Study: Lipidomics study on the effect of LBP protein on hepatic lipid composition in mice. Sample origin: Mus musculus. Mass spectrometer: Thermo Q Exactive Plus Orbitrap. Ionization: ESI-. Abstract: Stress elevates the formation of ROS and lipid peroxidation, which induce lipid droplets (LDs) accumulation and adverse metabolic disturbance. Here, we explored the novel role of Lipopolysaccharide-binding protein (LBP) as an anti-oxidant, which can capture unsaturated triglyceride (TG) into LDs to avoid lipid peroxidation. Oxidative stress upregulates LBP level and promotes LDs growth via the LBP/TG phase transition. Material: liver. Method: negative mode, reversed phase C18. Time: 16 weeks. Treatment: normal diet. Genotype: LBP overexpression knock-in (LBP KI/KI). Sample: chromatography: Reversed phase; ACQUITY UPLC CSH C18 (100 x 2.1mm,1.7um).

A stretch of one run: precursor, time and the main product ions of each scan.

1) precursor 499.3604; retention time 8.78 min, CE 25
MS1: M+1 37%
97.0640 66
125.0952 913
187.0949 431
243.1219 389
255.2310 999
261.1332 524
283.9869 80
297.9068 67
499.3636 424

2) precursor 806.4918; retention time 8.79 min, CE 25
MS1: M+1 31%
102.9548 264
253.2160 163
255.2311 314
277.2162 136
279.2304 999
305.2460 701
332.8336 114
391.2260 203
719.4543 113
738.4998 539

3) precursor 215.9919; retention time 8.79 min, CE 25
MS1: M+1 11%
144.0070 23
215.9913 999

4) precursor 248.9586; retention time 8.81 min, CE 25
112.9839 999
136.9082 46
180.9108 218

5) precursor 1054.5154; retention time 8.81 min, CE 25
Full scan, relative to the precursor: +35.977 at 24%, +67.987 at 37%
110.9194 67
112.9839 999
121.0999 68
180.9714 105
802.5203 92

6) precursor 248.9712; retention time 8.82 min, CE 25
112.9838 640
180.9104 112
248.9713 999

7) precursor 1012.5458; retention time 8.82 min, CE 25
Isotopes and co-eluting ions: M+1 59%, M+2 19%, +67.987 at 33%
84.0585 23
112.9838 999
174.9547 36
178.9912 27
180.9711 78
185.0231 22
249.2163 20
727.1391 23

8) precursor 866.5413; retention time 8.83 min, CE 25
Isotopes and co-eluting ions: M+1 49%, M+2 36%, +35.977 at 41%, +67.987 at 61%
224.0446 114
281.2464 717
283.2410 374
327.2303 999
327.2709 138
417.9663 123
506.3195 172
774.1892 115
816.5499 677

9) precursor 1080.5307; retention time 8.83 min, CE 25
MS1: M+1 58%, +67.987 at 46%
112.9838 999
136.9073 54
180.9707 105
449.4093 65
676.4569 59
778.6554 55

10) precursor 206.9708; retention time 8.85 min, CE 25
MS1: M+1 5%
118.9911 136
162.9809 999
164.8932 21
206.9709 392

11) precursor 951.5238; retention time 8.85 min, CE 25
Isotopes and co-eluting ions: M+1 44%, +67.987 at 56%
112.9838 999
133.9628 23
180.9712 98
229.7608 26
248.9574 68
322.8225 25
417.7562 25
923.5037 31

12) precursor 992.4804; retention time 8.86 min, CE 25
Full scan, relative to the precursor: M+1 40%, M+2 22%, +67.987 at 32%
79.9566 39
144.8796 51
152.9945 69
186.9269 47
283.2621 161
419.2552 164
471.8100 50
510.4605 46
546.2798 214
677.0001 51
769.4741 99
856.5072 999
924.4949 534

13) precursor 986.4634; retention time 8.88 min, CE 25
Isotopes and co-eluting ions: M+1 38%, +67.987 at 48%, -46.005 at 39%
112.9839 510
126.9028 76
254.9572 98
271.9732 53
295.9838 145
502.9890 60
608.2452 86
831.4475 173
918.4771 999

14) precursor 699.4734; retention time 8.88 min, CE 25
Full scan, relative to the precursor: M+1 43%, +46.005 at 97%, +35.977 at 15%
77.7187 37
92.8317 26
97.9245 23
144.9009 25
699.4738 999

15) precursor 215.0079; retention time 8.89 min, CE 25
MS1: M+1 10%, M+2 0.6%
214.9585 9
215.0078 999

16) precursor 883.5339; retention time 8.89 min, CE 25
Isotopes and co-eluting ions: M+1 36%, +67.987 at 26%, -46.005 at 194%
112.9838 999
180.9719 89
407.7142 22
687.5365 122
883.5283 144

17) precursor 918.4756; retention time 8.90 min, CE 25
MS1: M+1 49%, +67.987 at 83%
112.9838 872
133.9027 44
159.0849 47
236.9463 61
254.9568 261
280.7193 46
295.9835 350
387.4132 49
423.1621 48
446.8269 53
550.1866 61
608.2480 147
831.4441 170
918.4783 999

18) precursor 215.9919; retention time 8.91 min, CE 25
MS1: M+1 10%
144.0074 20
215.9914 999

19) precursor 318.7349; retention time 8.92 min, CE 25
159.8134 14
174.9532 27
308.8351 16
318.7349 999

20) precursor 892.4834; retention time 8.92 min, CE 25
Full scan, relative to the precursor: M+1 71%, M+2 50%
136.1061 108
152.9942 195
216.2290 113
230.2201 183
283.2624 303
419.2549 298
433.0871 122
498.8970 155
546.2798 324
769.4708 184
856.5081 999
861.8248 121

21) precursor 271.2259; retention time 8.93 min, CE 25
80.1695 18
98.2606 23
101.8738 20
104.3080 16
113.1945 20
116.0071 19
168.0255 21
186.9265 47
187.6155 24
192.5917 24
225.0006 92
226.8080 42
271.2258 999

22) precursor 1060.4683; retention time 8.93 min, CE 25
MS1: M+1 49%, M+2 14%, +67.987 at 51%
126.9039 107
182.1480 85
190.9254 88
419.2548 144
502.2362 101
546.2807 114
769.4584 104
844.8745 104
856.5052 999
868.8752 96
924.4935 707

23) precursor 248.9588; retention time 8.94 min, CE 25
112.9838 999
180.9103 187
180.9722 20

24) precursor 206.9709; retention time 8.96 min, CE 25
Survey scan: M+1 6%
118.9911 146
121.0274 28
161.0432 22
162.9809 999
164.8935 23
206.9707 444

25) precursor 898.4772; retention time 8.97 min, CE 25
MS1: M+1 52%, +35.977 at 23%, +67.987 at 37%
110.9287 41
112.9843 118
140.0102 44
224.8057 35
255.2309 592
283.2414 332
327.2301 987
434.2661 43
452.2753 163
571.1322 38
762.5035 999
795.0435 35
830.4891 107
852.4709 46

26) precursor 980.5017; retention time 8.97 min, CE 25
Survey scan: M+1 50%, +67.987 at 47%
112.9837 999
140.1259 140
149.8572 111
411.9619 122

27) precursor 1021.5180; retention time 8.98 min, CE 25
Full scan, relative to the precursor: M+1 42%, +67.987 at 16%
152.8347 31
152.9945 48
162.9811 33
165.9840 35
241.0097 136
283.2609 121
303.2318 167
419.2555 105
474.9838 33
503.1207 44
581.3076 101
599.3238 41
665.9861 40
885.5435 999

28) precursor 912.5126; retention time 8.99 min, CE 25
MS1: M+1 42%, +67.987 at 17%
86.0272 71
112.9837 999
126.9031 310
153.1824 64
180.9705 78
191.0945 64
241.0097 160
256.7394 67
405.9273 66
633.5543 78

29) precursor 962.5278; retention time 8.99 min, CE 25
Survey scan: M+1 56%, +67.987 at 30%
112.9837 999
180.9710 65
322.9679 35
516.1664 39
748.3884 36
894.4517 42

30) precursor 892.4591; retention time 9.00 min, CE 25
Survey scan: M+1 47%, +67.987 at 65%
126.9036 160
144.8839 109
191.1885 92
255.2303 142
298.0011 193
327.2302 175
355.9193 103
455.7204 89
457.1881 216
536.2269 624
573.9662 95
608.2321 122
817.4291 124
892.4595 999

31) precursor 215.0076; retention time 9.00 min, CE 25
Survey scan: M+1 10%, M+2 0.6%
215.0076 999
215.0468 6
215.0569 10

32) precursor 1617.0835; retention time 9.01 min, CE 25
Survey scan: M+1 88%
152.9946 259
227.4152 301
241.0100 215
255.2312 133
283.2643 785
301.5404 197
303.2312 187
327.2321 231
419.2547 445
437.2654 120
747.4888 524
834.5218 277
885.5415 999
1195.5850 131

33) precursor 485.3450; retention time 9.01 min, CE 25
111.0795 784
173.0804 410
192.2230 154
203.7809 167
213.2731 156
225.9211 175
229.1060 382
247.1160 600
250.8761 132
250.9076 173
255.2307 999
461.4026 161
485.3462 684

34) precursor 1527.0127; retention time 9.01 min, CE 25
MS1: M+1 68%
78.9573 33
84.7222 33
140.0102 47
196.0354 40
229.1940 57
255.2311 750
283.2414 404
301.5475 25
327.2308 999
328.2343 30
434.2643 38
452.2758 155
762.5043 824
763.5057 59

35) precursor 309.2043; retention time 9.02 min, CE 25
148.0578 110
291.1949 515
303.8671 136
309.2056 999

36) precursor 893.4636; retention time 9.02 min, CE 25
297.9982 599
536.2291 999
640.5310 325
893.4615 894

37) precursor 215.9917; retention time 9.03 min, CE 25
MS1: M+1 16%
144.0070 19
215.9915 999

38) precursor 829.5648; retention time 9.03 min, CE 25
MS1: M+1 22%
168.0408 51
255.2307 353
256.2343 400
257.2377 166
259.2404 48
303.2306 703
304.2340 999
305.2370 585
306.2395 170
481.3090 67
482.3113 88
767.5382 63
768.5435 174
769.5434 691

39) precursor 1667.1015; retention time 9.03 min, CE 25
78.9571 51
98.3929 27
152.9935 38
206.3069 30
222.9989 33
241.0086 155
259.0207 31
283.2620 218
301.5435 179
303.2299 224
419.2559 125
581.3058 113
885.3387 34
885.5433 999

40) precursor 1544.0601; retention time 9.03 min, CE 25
78.9571 30
84.7216 28
140.0094 71
196.0361 36
229.1942 54
255.2307 703
283.2408 379
301.5415 56
327.2304 999
328.2332 47
434.2656 25
452.2752 177
762.5027 779
763.5081 103

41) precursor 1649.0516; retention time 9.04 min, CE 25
78.9573 27
98.3927 34
152.9939 58
222.9996 31
241.0100 182
259.0203 20
283.2622 179
297.0381 32
303.2304 178
419.2538 113
581.3062 91
599.3171 22
885.5438 999
886.5463 133

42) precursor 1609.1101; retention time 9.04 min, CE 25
85.1697 27
168.0414 23
255.2310 361
259.2399 54
301.5287 44
303.2306 999
304.2327 42
480.3062 104
766.5343 853
767.5419 71
826.5552 33

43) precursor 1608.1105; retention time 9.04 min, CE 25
83.5502 36
85.1701 43
255.2307 351
259.2408 43
283.9751 36
303.2306 963
430.3496 39
480.3038 88
517.1303 38
685.7444 34
766.5339 999
826.5462 61
897.2623 35
1533.4033 40

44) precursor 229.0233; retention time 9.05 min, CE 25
211.1322 10
229.0234 999

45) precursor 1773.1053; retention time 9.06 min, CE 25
78.9572 39
98.3928 34
152.9932 55
222.9992 40
241.0098 181
283.2622 195
301.5507 38
303.2305 202
419.2536 119
581.3056 97
885.5441 999
886.5438 62

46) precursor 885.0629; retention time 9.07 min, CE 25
89.9841 875
110.9306 902
310.0787 999
372.2325 841
750.2147 819
773.5714 967

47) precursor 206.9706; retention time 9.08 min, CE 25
118.9912 166
121.0279 34
161.0437 32
162.9808 999
206.9707 436

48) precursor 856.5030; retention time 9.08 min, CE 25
140.0103 61
152.9942 71
229.1938 64
281.2463 722
283.2386 320
303.2322 53
304.2339 82
327.2303 999
419.2524 120
478.2894 177
546.2787 114
769.4653 50
788.5178 715
856.4990 255

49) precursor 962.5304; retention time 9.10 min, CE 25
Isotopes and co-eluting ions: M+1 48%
85.9177 23
112.9836 999
144.8885 28
180.9712 72
637.2432 27

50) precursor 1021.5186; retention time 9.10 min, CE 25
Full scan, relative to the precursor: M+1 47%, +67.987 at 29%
99.9351 43
222.9992 70
241.0090 170
283.2628 111
303.2327 214
364.3884 46
419.2518 101
546.4078 48
581.3055 128
756.1851 49
885.5449 999

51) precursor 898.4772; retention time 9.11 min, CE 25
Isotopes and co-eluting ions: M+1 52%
112.9834 187
230.7505 98
248.1606 92
255.2316 511
283.2400 187
327.2303 941
452.2690 176
707.5350 103
738.2522 97
762.4990 999

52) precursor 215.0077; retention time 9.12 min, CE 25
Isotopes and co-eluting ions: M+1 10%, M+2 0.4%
214.9593 7
215.0077 999
215.0466 5
215.0564 8
215.1263 6

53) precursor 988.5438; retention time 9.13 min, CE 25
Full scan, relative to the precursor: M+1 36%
112.9838 999
118.8409 27
129.0888 28
180.9709 88
228.0576 31
512.8979 25
533.3765 26
593.3954 25
611.4345 25
769.2689 27
920.4742 39
931.1349 28
976.3661 28

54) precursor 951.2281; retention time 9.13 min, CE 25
91.0204 575
109.1123 163
125.1149 157
148.8719 174
152.9376 172
165.0391 999
223.0272 457
343.8391 181
777.1473 197
904.4846 442

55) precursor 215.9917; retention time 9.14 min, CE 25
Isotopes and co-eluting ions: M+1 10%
144.0072 23
215.9913 999

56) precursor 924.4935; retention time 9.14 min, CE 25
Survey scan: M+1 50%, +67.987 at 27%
112.9836 113
140.0098 50
281.2465 526
283.2391 274
327.1897 65
327.2308 916
419.2531 55
460.2731 55
478.2884 134
568.1866 57
728.4202 47
788.5181 999
856.5063 207
878.4777 58

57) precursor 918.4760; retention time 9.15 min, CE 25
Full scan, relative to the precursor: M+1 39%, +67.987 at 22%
80.9380 121
87.9862 119
112.9839 321
129.1185 113
281.2482 259
297.9987 180
457.1876 220
477.3689 125
562.2407 468
566.4933 125
608.2256 194
918.4720 999

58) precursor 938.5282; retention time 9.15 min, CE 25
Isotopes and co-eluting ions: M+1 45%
112.9838 999
126.9035 158
180.9711 106
613.2741 35
712.2206 35

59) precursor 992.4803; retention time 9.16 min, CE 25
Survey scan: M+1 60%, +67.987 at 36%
112.9840 367
182.0951 168
281.2467 219
283.2413 349
327.2315 534
399.0023 174
417.0104 272
668.7598 169
788.5192 999
816.5052 170
856.5115 208
924.4725 170
946.5131 171
990.9051 174

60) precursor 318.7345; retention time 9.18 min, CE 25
75.7202 77
111.5708 72
177.6268 67
218.5814 78
266.2170 77
271.4844 76
318.7344 999

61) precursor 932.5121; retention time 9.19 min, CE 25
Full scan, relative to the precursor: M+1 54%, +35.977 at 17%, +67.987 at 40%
96.9584 25
114.0647 21
118.9642 43
146.9593 310
168.0329 25
174.9542 999
189.0060 23

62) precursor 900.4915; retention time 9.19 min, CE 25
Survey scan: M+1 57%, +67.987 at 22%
94.0836 130
279.1312 121
283.2632 296
303.2309 136
336.0612 118
419.2515 200
435.8374 131
439.2204 155
544.5775 120
546.2818 364
736.4926 144
745.4800 155
832.5097 999
900.4992 433

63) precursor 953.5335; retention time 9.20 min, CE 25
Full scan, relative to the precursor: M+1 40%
81.9987 106
126.9036 195
194.8898 265
241.0112 216
283.2639 158
299.7183 116
303.2317 227
604.5502 118
885.5461 999

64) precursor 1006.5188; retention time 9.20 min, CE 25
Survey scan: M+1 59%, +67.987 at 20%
112.9837 999
231.5388 87
448.5558 106
460.6920 84
690.3799 99

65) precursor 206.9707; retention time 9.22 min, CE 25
118.9912 134
121.0276 39
161.0438 24
162.9810 999
206.9709 406

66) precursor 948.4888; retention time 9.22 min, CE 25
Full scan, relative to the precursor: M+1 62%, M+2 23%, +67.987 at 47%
102.9470 424
146.9367 999
190.9264 453
248.0686 49
896.2866 45

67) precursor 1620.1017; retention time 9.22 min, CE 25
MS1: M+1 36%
95.7268 29
102.9551 56
152.9939 46
222.9994 31
241.0097 143
279.2311 161
283.2623 158
297.0345 37
301.5380 56
419.2553 93
581.3058 62
861.5443 999
861.7366 25
862.5434 84

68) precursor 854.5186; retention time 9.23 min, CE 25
79.9555 44
96.9584 999
223.8896 29
281.2466 68
282.2493 42
303.2305 128
304.2336 97
330.2498 44
476.0595 34
759.6912 33
793.5513 64

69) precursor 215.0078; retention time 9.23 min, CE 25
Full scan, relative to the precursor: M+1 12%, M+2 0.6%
214.9582 8
215.0079 999

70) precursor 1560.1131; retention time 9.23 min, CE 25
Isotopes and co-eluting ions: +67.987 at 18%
82.5030 26
255.2310 326
279.2309 999
280.2341 43
480.3066 60
742.5350 748
743.5397 82
802.5560 32

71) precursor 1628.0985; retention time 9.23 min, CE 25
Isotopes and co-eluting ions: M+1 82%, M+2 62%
87.6452 52
112.9838 999
161.8937 48
162.1686 50
230.7119 79
254.7171 64
271.8475 53
279.2307 178
742.5366 102
848.2526 55
1602.2913 68

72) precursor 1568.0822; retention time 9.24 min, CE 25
78.9575 181
152.9940 402
230.2520 41
283.2622 999
303.2313 263
303.9582 31
338.7194 29
419.2536 738
437.2646 318
439.2211 98
723.4940 855
810.5256 558
811.5226 40
1197.2599 30

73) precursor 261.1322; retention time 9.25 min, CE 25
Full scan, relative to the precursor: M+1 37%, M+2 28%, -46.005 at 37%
98.0461 32
125.0955 353
187.0958 999
215.0079 48
261.1326 545

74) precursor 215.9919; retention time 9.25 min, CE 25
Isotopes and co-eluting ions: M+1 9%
144.0072 24
215.9916 999

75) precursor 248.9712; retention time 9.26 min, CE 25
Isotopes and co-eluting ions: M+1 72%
112.9835 26
248.9713 999

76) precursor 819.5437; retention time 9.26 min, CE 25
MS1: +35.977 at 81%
228.8254 601
279.2310 999
294.3675 404
769.5508 541

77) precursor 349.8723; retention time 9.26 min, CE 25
92.0356 26
110.9228 31
113.1227 28
126.9030 97
169.0278 28
349.8724 999

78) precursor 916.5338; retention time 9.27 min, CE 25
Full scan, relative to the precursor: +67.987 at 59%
102.9863 68
110.9210 91
115.9190 81
130.9819 470
158.9766 999
190.7784 65
244.0493 57

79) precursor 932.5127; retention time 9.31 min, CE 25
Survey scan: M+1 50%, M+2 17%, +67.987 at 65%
111.0188 32
112.9838 126
118.9649 58
146.9594 331
168.0378 34
174.9541 999

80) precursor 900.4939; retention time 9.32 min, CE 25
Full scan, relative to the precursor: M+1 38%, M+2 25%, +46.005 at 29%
112.9835 203
152.9938 207
283.2630 346
312.2463 127
419.2551 361
546.2723 208
589.6152 130
832.5078 999
854.4701 245
900.5045 193

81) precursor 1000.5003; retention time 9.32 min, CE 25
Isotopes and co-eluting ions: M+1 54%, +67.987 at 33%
76.0111 61
77.8899 65
112.9842 93
146.9595 122
174.9542 999
184.1401 66
242.9415 92
491.9232 76
756.2981 78

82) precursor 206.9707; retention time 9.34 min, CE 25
118.9913 134
121.0277 25
161.0439 26
162.9810 999
164.8939 23
206.9708 412

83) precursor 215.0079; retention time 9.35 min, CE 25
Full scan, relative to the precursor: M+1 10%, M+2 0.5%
214.9593 7
215.0078 999
215.0563 7
215.1268 6

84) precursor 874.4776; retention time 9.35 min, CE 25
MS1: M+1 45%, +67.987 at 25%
82.0553 24
112.9837 60
140.0102 23
196.0357 22
255.2308 332
259.2416 49
303.2305 999
452.2729 103
542.1690 38
738.5038 748
806.4926 69
828.4772 24

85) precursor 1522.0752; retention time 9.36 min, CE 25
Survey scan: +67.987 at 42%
75.8061 21
196.0358 24
255.2305 372
259.2406 71
301.5310 46
303.2304 999
304.2340 26
329.2467 31
452.2758 101
738.5037 477
739.5125 41
764.5208 21

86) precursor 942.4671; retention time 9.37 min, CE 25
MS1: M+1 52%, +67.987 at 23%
112.9837 342
118.9100 51
158.9766 107
197.2101 61
255.2313 347
259.2417 87
303.2307 988
428.0356 61
452.2739 92
466.2894 59
597.8738 60
659.5439 61
738.5042 999
806.4909 146

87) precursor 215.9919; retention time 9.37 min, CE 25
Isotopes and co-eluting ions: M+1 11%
144.0073 22
215.9914 999

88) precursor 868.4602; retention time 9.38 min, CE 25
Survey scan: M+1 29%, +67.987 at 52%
126.9035 83
131.1127 54
255.2305 116
279.9882 60
297.9982 224
303.2297 344
433.1864 248
466.8551 54
490.2243 58
536.2266 461
584.2292 243
868.4616 999

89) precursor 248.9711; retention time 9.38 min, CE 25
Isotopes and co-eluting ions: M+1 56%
112.9838 139
144.8838 11
151.0474 9
180.9110 28
211.7846 9
248.9714 999

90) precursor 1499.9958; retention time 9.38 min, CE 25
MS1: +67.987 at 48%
78.9574 21
140.0098 31
196.0354 21
255.2311 418
259.2409 52
303.2307 999
304.2342 47
434.2636 21
452.2778 87
738.5037 404
739.5007 49

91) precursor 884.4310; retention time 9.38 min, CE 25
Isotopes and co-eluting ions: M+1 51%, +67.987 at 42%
96.9585 207
126.9031 189
285.9767 342
303.2321 194
506.1926 143
508.2101 507
524.2043 250
552.1998 999
553.1955 104
554.1989 84
556.2112 114
600.2007 288
792.4246 816
884.4194 174
